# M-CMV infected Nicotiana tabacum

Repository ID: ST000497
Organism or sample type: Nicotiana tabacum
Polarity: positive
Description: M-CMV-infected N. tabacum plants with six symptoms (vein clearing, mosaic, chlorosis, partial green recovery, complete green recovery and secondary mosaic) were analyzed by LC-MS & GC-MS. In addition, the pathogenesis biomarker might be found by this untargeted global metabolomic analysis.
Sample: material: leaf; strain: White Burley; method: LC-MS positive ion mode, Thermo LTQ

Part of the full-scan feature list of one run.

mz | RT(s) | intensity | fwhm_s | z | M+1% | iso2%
154.8 | 1 | 5.8e5 | 2 | 1 | 5 | 12
136.8 | 1 | 3.4e5 | 2 | - | - | -
151.0 | 1 | 1.7e5 | 2 | - | - | -
182.8 | 1 | 1.6e5 | 2 | - | - | -
165.0 | 1 | 1.1e5 | 2 | - | - | -
146.1 | 32 | 7.7e5 | 5 | 1 | 19 | -
219.9 | 32 | 4.4e5 | 5 | - | - | -
348.3 | 32 | 9.6e4 | 5 | - | - | -
400.7 | 32 | 7.7e4 | 5 | - | - | -
138.0 | 32 | 6.2e5 | 5 | - | - | -
178.9 | 32 | 2.9e5 | 4 | - | - | -
132.9 | 32 | 2.7e5 | 5 | - | - | -
234.0 | 32 | 2.1e5 | 4 | - | - | -
248.0 | 32 | 9.1e4 | 5 | - | - | -
262.6 | 32 | 9.0e4 | 3 | - | - | -
150.9 | 33 | 4.0e6 | 5 | 1 | 16 | 20
136.8 | 33 | 1.9e6 | 5 | - | - | -
124.9 | 33 | 1.2e6 | 5 | - | - | -
164.8 | 33 | 1.0e6 | 4 | - | - | -
166.1 | 33 | 4.9e5 | 5 | - | - | -
119.0 | 33 | 3.8e5 | 4 | - | - | -
232.9 | 33 | 3.7e5 | 5 | - | - | -
180.8 | 33 | 3.5e5 | 4 | - | - | -
184.6 | 33 | 2.4e5 | 5 | - | - | -
156.7 | 33 | 1.7e5 | 5 | - | - | -
178.0 | 33 | 7.8e4 | 5 | - | - | -
134.1 | 33 | 7.2e4 | 4 | - | - | -
176.9 | 33 | 6.9e4 | 5 | - | - | -
138.9 | 33 | 1.6e6 | 5 | - | - | -
104.9 | 33 | 8.4e5 | 4 | - | - | -
234.8 | 33 | 4.7e5 | 5 | 1 | 20 | -
220.9 | 33 | 4.0e5 | 5 | - | - | -
184.2 | 33 | 1.9e5 | 5 | - | - | -
120.1 | 33 | 1.1e5 | 4 | - | - | -
250.0 | 33 | 7.2e4 | 4 | - | - | -
138.7 | 34 | 1.7e6 | 4 | 1 | 3 | -
194.8 | 34 | 2.8e5 | 5 | - | - | -
184.9 | 34 | 1.5e5 | 5 | - | - | -
246.9 | 34 | 1.5e5 | 5 | - | - | -
106.0 | 34 | 1.4e5 | 4 | - | - | -
400.3 | 34 | 7.2e4 | 5 | - | - | -
122.9 | 34 | 7.7e6 | 5 | 1 | 15 | -
166.8 | 34 | 2.1e6 | 5 | - | - | -
218.8 | 34 | 1.2e6 | 5 | - | - | -
89.0 | 34 | 5.2e5 | 5 | - | - | -
120.9 | 34 | 2.8e5 | 5 | - | - | -
148.9 | 34 | 2.3e5 | 4 | - | - | -
180.0 | 34 | 1.6e5 | 4 | - | - | -
107.0 | 34 | 1.4e5 | 4 | - | - | -
248.8 | 34 | 1.4e5 | 5 | - | - | -
134.9 | 34 | 1.2e5 | 5 | - | - | -
221.9 | 34 | 9.4e4 | 4 | - | - | -
250.8 | 34 | 7.0e4 | 5 | - | - | -
236.9 | 36 | 1.4e5 | 6 | - | - | -
518.8 | 36 | 7.4e4 | 2 | 1 | 49 | -
521.0 | 36 | 7.1e4 | 2 | 1 | 29 | -
321.0 | 37 | 1.8e5 | 2 | 1 | 14 | -
404.8 | 37 | 1.1e5 | 2 | 1 | 26 | -
488.7 | 37 | 9.2e4 | 2 | 1 | 24 | -
572.7 | 37 | 8.1e4 | 3 | 1 | 27 | -
112.0 | 37 | 1.2e5 | 4 | - | - | -
168.8 | 38 | 1.5e6 | 2 | - | - | -
206.9 | 38 | 1.2e6 | 2 | 1 | 3 | 21
290.9 | 38 | 1.1e6 | 3 | 1 | 8 | -
374.8 | 38 | 6.5e5 | 2 | - | - | -
542.7 | 38 | 5.9e5 | 2 | 1 | 19 | -
458.8 | 38 | 4.3e5 | 2 | 1 | 14 | -
544.7 | 38 | 2.8e5 | 2 | 1 | 13 | -
626.6 | 38 | 2.4e5 | 2 | 1 | 24 | -
460.7 | 38 | 1.9e5 | 2 | - | - | -
710.5 | 38 | 1.7e5 | 2 | - | - | -
84.9 | 38 | 1.6e5 | 4 | - | - | -
794.4 | 38 | 1.3e5 | 2 | 1 | 48 | -
546.7 | 38 | 9.1e4 | 2 | 1 | 17 | -
796.5 | 38 | 9.1e4 | 3 | 1 | 36 | -
878.5 | 38 | 8.0e4 | 2 | - | - | -
964.5 | 38 | 7.7e4 | 3 | 1 | 47 | 29
548.6 | 38 | 7.6e4 | 2 | - | - | -
716.6 | 38 | 7.6e4 | 1 | - | - | -
376.9 | 38 | 1.6e5 | 2 | 1 | 14 | -
712.5 | 38 | 1.2e5 | 3 | 1 | 39 | 27
170.9 | 39 | 2.2e5 | 5 | - | - | -
280.9 | 39 | 9.6e4 | 2 | - | - | -
196.9 | 39 | 8.5e4 | 2 | - | - | -
112.8 | 39 | 8.3e4 | 1 | - | - | -
448.9 | 39 | 8.2e4 | 2 | - | - | -
185.1 | 39 | 4.0e5 | 1 | - | - | -
243.1 | 39 | 3.7e5 | 1 | - | - | -
175.1 | 39 | 2.4e5 | 1 | - | - | -
219.1 | 39 | 1.6e5 | 1 | - | - | -
253.0 | 39 | 1.3e5 | 1 | - | - | -
172.1 | 39 | 1.1e5 | 1 | - | - | -
104.0 | 39 | 1.0e7 | 1 | 1 | 6 | 3
134.0 | 39 | 1.1e6 | 2 | 1 | 7 | -
225.1 | 39 | 9.0e5 | 1 | 1 | 18 | 3
133.0 | 39 | 4.2e5 | 1 | - | - | -
293.0 | 39 | 4.2e5 | 3 | 1 | 14 | -
90.0 | 39 | 3.9e5 | 2 | - | - | -
304.3 | 39 | 1.3e5 | 2 | 1 | 16 | -
147.1 | 40 | 5.8e6 | 1 | - | - | -
